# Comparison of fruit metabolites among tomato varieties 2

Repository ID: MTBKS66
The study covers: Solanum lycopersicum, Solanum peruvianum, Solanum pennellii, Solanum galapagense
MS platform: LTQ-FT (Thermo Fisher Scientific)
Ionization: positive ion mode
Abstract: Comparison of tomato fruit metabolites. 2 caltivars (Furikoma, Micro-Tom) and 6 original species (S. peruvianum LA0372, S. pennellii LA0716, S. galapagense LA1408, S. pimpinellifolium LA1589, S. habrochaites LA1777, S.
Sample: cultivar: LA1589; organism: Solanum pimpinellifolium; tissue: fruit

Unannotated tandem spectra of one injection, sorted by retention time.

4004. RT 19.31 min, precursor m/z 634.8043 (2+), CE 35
463.898;14
472.393;25
473.240;20
474.256;11
481.176;21
486.166;12
556.463;12
574.430;100
575.540;15
589.946;14
599.184;17
603.460;11
616.265;66
617.268;29

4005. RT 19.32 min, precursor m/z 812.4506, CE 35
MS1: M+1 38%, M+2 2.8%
572.333;8
590.396;7
752.341;100

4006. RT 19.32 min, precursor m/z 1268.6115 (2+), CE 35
590.372;11
752.392;7
1028.424;4
1046.508;11
1208.438;100

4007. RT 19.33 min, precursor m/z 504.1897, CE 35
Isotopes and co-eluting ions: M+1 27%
342.174;100
486.227;10

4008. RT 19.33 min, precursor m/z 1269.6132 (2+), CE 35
590.307;8
591.453;9
753.507;6
1046.426;4
1047.490;15
1089.319;4
1107.484;5
1208.911;48
1209.541;100
1251.514;5

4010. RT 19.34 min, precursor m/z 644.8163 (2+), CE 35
364.119;6
416.226;17
436.201;38
469.341;6
480.273;100
481.185;5
482.224;6
600.375;12
624.226;7
626.241;34
627.277;8
703.136;12
741.598;7
1268.351;6

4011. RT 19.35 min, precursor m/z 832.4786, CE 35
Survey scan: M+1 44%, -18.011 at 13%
814.322;100

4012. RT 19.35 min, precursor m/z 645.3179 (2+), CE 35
382.961;22
415.417;8
437.139;40
480.358;11
525.814;18
534.775;26
564.955;52
601.390;8
615.901;100
627.034;15
627.951;14
713.605;8
1066.475;9
1268.729;8

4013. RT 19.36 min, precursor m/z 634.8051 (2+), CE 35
255.202;8
412.371;5
423.321;4
472.465;5
481.364;18
486.047;7
574.396;100
575.540;18
577.017;4
591.358;6
599.192;5
616.357;28
617.339;10

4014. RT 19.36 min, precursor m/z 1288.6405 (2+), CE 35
430.160;6
652.099;8
1210.570;35
1252.456;5
1270.432;100

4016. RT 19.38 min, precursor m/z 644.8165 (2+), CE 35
274.257;7
317.999;11
416.259;7
436.186;83
462.026;10
479.074;16
480.182;100
482.176;27
497.166;7
515.189;13
559.371;14
611.943;7
626.167;40
627.189;16

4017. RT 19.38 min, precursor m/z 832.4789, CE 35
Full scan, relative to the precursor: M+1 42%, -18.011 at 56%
814.338;100

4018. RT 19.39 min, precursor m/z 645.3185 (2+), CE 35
382.886;32
395.791;9
436.212;48
436.958;100
480.295;14
481.311;18
482.955;10
534.875;19
564.852;21
604.889;11
615.862;51
627.246;27
824.548;12
1270.481;26

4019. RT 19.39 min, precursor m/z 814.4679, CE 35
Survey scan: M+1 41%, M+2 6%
574.435;9
592.405;8
634.283;4
754.382;100

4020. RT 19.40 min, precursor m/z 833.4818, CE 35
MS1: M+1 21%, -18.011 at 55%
540.371;32
550.587;47
551.838;40
564.888;37
654.631;54
671.265;90
718.781;47
751.257;60
755.103;48
759.267;93
773.305;77
780.953;52
809.792;31
815.317;100

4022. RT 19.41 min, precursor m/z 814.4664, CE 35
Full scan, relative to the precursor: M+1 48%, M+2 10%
574.450;9
592.365;8
754.395;100

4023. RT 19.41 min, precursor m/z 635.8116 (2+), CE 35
221.185;32
395.490;14
397.266;38
423.323;28
437.287;23
455.370;11
473.207;19
474.250;20
475.474;11
574.205;13
575.362;100
576.542;13
617.291;99
618.547;30

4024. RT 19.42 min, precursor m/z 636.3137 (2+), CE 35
222.081;23
397.271;22
398.243;27
414.680;21
474.269;52
510.812;19
544.167;16
576.488;41
603.366;18
606.646;16
609.888;27
616.233;21
617.996;100
791.099;17

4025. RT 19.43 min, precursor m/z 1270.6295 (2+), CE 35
1030.481;7
1048.415;8
1210.463;100

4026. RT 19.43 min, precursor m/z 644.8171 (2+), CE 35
232.264;8
315.240;12
318.179;13
400.126;13
418.180;8
432.189;11
436.254;82
480.347;100
482.205;13
528.062;8
600.342;23
614.653;16
626.275;52
632.749;14

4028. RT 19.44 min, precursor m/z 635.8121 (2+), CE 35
311.333;7
388.217;16
397.270;25
423.395;15
437.325;9
455.315;17
474.194;15
506.340;10
557.568;9
575.473;100
605.301;10
610.403;14
617.486;53
618.634;22

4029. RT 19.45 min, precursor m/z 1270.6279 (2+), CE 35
592.480;4
1030.403;5
1048.404;8
1210.426;100

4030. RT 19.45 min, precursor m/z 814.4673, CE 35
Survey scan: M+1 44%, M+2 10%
574.422;8
592.480;8
754.425;100

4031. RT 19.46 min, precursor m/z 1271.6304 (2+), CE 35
592.450;4
1031.513;6
1048.469;6
1049.472;9
1210.469;54
1211.491;100

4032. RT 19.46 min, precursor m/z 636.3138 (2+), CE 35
255.170;22
275.290;18
309.235;25
388.438;32
398.447;34
474.260;26
475.153;22
527.200;21
547.497;19
548.296;48
575.452;71
576.393;64
618.254;100
721.575;27

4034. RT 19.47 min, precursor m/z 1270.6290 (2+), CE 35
592.524;4
1030.417;6
1048.526;10
1210.432;100

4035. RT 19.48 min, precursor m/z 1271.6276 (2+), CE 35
592.375;5
1031.548;5
1048.413;4
1049.517;7
1210.460;45
1211.504;100

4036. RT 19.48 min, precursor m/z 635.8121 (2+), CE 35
413.406;6
473.169;8
557.472;4
574.758;14
575.418;100
576.484;7
617.511;13

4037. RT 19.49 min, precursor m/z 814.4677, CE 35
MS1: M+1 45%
574.394;8
592.471;7
634.379;5
754.373;100

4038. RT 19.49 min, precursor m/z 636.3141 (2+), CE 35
214.208;14
234.239;6
256.352;30
396.488;28
436.234;9
474.497;8
561.651;16
574.470;19
575.478;100
576.559;62
578.255;7
600.572;8
618.475;25
838.494;6

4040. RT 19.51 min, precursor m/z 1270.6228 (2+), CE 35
592.465;4
1030.486;6
1048.604;8
1210.496;100

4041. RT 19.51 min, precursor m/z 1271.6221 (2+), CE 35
592.473;4
1031.444;5
1048.529;4
1049.470;8
1210.485;35
1211.465;100
1253.609;4

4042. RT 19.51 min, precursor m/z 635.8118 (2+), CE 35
412.485;6
479.146;6
557.581;4
574.381;11
575.360;100
576.414;6
617.613;5

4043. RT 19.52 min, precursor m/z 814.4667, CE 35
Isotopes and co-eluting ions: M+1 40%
574.368;10
592.424;8
754.367;100

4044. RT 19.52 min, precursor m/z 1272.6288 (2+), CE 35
1049.497;7
1050.470;7
1210.574;11
1211.668;52
1212.556;100

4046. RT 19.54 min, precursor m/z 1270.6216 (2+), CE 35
592.485;4
1030.421;5
1048.466;9
1210.412;100

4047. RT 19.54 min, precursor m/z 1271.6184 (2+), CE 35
592.492;4
1031.460;6
1048.445;4
1049.541;10
1210.590;46
1211.518;100

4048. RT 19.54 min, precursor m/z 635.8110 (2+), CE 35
255.405;5
413.026;5
472.604;7
473.286;7
574.283;10
575.433;100
576.338;15
591.428;5
617.394;21

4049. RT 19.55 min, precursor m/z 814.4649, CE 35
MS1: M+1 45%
574.462;9
592.397;8
634.304;4
754.402;100

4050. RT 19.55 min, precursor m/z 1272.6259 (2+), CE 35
1032.626;5
1049.486;7
1050.471;7
1210.497;12
1211.628;60
1212.544;100
1213.582;6
1254.615;5

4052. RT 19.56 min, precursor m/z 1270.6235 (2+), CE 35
592.481;5
754.410;5
1030.471;6
1048.525;10
1210.417;100

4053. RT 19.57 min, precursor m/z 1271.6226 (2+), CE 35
1031.442;5
1048.555;5
1049.521;8
1210.554;57
1211.484;100

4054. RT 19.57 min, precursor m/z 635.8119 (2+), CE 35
412.414;5
473.268;8
575.379;100
576.499;8
617.455;14

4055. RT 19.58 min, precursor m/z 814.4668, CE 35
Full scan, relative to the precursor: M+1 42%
574.461;8
592.405;7
634.428;4
754.400;100

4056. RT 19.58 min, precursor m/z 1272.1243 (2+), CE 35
592.398;4
1031.470;5
1049.502;7
1210.628;24
1211.526;100
1212.676;5
1253.476;4

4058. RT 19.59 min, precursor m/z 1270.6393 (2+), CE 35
592.400;4
1030.380;6
1048.497;9
1210.461;100

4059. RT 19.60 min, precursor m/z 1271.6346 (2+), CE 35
1031.500;6
1048.444;5
1049.485;9
1210.673;52
1211.530;100

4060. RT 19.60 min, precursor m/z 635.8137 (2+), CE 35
221.150;36
387.152;13
395.369;14
397.209;26
436.565;25
473.212;20
474.285;18
481.773;13
555.529;14
574.413;12
575.391;100
615.446;20
617.226;72
618.085;20

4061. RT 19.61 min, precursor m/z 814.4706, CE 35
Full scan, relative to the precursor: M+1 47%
574.368;8
592.489;6
754.384;100

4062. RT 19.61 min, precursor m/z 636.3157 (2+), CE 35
221.150;16
275.123;8
425.289;9
474.341;23
489.168;8
507.148;8
519.247;7
544.276;7
574.483;9
575.479;27
576.461;34
618.168;100
789.432;8
880.717;7

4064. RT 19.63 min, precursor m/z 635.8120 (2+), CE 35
221.105;49
397.307;33
465.421;29
473.178;81
474.334;60
481.190;26
482.260;27
506.166;33
554.581;33
575.482;70
581.474;33
617.302;100
618.285;88
625.345;26

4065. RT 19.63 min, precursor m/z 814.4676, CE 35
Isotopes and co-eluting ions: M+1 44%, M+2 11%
574.342;8
592.474;7
754.380;100

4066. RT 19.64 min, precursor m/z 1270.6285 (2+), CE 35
592.547;4
1030.540;6
1048.455;8
1210.485;100

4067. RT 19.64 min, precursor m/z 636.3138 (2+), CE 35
301.024;10
456.332;10
473.194;18
474.250;26
489.204;14
507.216;19
510.874;8
521.885;9
554.429;12
555.219;16
576.488;15
591.030;23
618.160;100
744.164;7

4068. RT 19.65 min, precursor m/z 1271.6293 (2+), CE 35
1031.426;6
1049.515;9
1210.632;33
1211.501;100

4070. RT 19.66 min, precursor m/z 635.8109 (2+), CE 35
221.155;18
342.262;23
397.241;17
473.136;100
474.159;35
488.161;11
554.230;16
555.137;12
571.125;12
575.409;24
600.245;12
617.284;100
618.331;28
668.479;13

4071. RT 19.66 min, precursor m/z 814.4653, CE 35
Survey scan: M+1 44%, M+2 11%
574.458;9
592.388;7
754.381;100

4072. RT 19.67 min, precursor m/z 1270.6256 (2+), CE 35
592.404;5
1030.410;5
1048.521;9
1210.438;100

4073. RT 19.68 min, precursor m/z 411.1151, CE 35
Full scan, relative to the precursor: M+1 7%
153.080;8
207.002;5
230.971;14
261.122;58
266.988;9
284.188;9
296.239;16
331.307;5
345.038;15
352.743;44
366.221;15
384.205;12
392.854;100
400.708;10

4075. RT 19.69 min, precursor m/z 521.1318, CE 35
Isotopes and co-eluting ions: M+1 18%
153.029;4
273.134;100
297.129;5
315.175;9
339.224;4
381.110;9
484.968;10
503.024;15

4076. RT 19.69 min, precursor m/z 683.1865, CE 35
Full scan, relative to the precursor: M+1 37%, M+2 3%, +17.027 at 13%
273.065;23
297.041;19
339.139;23
399.103;19
417.168;53
435.096;21
503.122;22
520.591;27
521.288;21
527.105;19
545.050;35
629.150;30
647.058;34
664.944;100

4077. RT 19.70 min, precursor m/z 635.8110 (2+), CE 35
221.006;22
342.142;15
415.211;16
455.064;15
473.107;64
474.197;66
475.076;14
488.284;14
506.124;23
570.980;17
591.193;20
603.438;27
617.057;100
618.218;49

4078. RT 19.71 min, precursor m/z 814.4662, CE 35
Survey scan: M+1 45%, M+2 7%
574.385;9
592.480;7
634.414;4
754.400;100

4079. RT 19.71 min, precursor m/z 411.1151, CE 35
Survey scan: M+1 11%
161.094;6
190.867;9
230.993;6
260.982;100
287.162;5
288.071;11
291.278;6
351.038;8
366.808;9
392.450;7
393.125;21
394.169;7
396.143;10
402.745;8

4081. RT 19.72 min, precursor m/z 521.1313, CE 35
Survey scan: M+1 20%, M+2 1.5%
153.049;4
273.136;100
297.127;5
315.081;9
339.143;6
381.128;8
485.038;8
503.020;13

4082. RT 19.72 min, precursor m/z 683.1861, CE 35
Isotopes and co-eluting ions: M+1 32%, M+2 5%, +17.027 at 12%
273.109;34
315.207;21
339.029;46
399.207;23
417.105;93
435.159;46
455.090;21
459.233;35
503.093;28
521.125;66
545.090;20
629.036;32
646.950;68
665.046;100

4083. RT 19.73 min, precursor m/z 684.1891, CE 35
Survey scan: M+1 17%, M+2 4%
340.216;20
341.082;27
364.293;16
418.115;29
429.013;29
455.229;22
460.069;20
502.309;23
521.050;20
522.068;54
629.982;23
647.988;39
651.991;19
666.059;100

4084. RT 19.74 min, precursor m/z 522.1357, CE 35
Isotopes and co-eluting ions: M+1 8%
153.053;5
273.127;100
274.122;62
297.107;5
315.025;8
316.146;6
381.079;4
382.144;7
485.042;6
486.081;9
503.044;12
504.147;15

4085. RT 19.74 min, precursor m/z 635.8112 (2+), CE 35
221.152;22
342.148;16
397.237;23
415.384;30
473.073;31
474.222;100
488.279;19
499.125;20
506.256;26
546.309;22
554.271;21
616.925;69
617.562;84
618.312;30

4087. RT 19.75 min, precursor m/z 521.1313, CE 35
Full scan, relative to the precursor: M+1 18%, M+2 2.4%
273.075;100
297.104;6
315.135;10
339.066;5
381.083;7
485.065;7
503.033;12

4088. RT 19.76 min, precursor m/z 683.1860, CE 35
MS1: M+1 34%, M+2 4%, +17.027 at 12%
273.202;20
338.966;22
381.124;19
416.965;86
434.973;45
455.236;100
459.272;17
503.006;39
520.851;62
558.405;15
593.250;16
629.167;24
646.955;42
664.886;63

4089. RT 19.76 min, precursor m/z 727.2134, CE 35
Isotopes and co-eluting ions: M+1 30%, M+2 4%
287.164;100
419.042;10
432.893;5
448.984;20
564.884;4
581.060;13
594.900;21

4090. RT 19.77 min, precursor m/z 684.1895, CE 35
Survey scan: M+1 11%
196.247;19
229.240;25
342.221;21
360.396;22
398.180;28
418.148;26
455.229;44
456.177;51
504.155;25
522.158;100
624.374;39
648.126;27
661.969;18
665.473;52

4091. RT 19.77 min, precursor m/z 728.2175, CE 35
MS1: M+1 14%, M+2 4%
287.090;100
419.125;8
432.944;5
449.066;18
581.112;16
595.004;20

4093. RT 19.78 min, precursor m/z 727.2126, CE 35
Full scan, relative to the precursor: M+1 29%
287.160;100
419.209;9
432.933;7
449.063;17
580.885;17
595.006;17

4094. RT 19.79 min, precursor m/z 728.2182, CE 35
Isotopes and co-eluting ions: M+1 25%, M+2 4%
287.148;100
288.186;70
329.034;7
419.084;13
420.168;7
434.120;7
449.004;17
450.121;20
521.165;5
581.061;9
582.105;17
595.057;11
596.105;27
709.519;6

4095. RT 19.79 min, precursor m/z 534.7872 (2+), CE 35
235.564;6
258.807;6
286.215;100
328.425;10
369.794;16
372.418;13
430.025;6
444.278;7
478.401;6
498.214;12
516.416;7
594.440;51
727.896;25
801.258;10

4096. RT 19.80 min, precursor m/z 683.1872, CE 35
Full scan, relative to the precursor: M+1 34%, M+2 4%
227.081;14
229.192;32
273.068;11
339.093;17
417.217;17
435.086;12
437.300;11
455.146;100
520.353;21
521.171;11
559.239;13
602.094;12
647.154;14
665.037;25

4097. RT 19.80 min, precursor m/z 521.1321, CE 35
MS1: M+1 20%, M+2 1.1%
153.090;5
273.098;100
297.121;4
315.131;9
339.165;5
381.045;8
485.078;7
502.991;15

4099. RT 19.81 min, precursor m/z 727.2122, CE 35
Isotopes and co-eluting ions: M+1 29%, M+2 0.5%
287.085;100
419.135;10
433.053;7
449.083;17
580.989;13
594.934;14

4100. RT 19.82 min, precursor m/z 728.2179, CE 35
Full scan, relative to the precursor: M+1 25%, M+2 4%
287.083;100
288.158;32
329.105;6
419.151;10
420.083;5
433.063;5
449.021;16
449.970;7
581.009;13
581.960;8
594.887;15
595.948;9

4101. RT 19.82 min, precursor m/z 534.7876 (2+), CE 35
268.268;11
286.220;100
328.285;7
373.216;6
383.916;6
432.229;6
453.787;8
480.365;6
517.342;15
594.398;5
595.586;6
598.739;10
657.998;12
671.565;12

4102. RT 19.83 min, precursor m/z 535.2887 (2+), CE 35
209.398;18
287.259;100
373.247;17
446.899;19
464.353;17
485.694;57
499.284;26
516.949;88
518.185;21
521.536;36
595.282;16
677.480;20
736.623;82
1031.917;44

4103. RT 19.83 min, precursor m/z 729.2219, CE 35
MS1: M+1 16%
287.289;84
288.144;100
289.193;43
304.041;9
419.921;18
420.885;13
451.184;19
463.374;13
562.836;11
567.093;20
579.129;12
583.146;24
597.186;13
623.833;10

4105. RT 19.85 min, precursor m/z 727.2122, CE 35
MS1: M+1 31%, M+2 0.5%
287.077;100
329.221;4
419.113;10
432.985;6
449.012;19
580.978;11
594.917;15

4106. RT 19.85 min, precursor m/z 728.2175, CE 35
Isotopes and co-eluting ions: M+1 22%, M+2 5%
287.118;100
288.105;51
329.138;4
419.085;12
420.228;6
433.021;9
434.051;5
449.043;16
450.082;10
580.981;13
582.066;12
594.943;14
595.988;20

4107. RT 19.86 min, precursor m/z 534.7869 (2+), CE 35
209.150;14
210.251;13
268.299;16
286.230;100
308.309;21
354.267;7
371.238;8
372.179;33
405.048;11
470.251;12
490.329;14
498.189;7
516.111;32
517.120;22

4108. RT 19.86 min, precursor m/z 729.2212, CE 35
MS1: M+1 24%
287.084;100
288.004;58
289.130;58
420.202;11
435.129;7
449.086;13
450.305;14
451.221;20
564.689;9
582.714;23
596.285;8
596.958;27
710.193;8
711.309;14

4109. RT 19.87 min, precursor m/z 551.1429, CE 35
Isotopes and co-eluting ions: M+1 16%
179.100;5
303.072;100
327.174;5
345.092;9
369.178;5
383.158;4
411.145;7
421.194;4
515.091;8
533.048;18

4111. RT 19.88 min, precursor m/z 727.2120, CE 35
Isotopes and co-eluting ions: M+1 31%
287.117;100
419.042;8
432.882;6
449.013;17
581.090;11
594.948;22

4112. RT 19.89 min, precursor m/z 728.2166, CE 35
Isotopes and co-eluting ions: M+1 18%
287.089;100
288.031;80
419.165;9
420.148;17
433.870;9
449.052;13
450.090;12
565.698;6
566.320;9
581.008;10
582.083;14
595.403;8
596.038;24
709.455;9
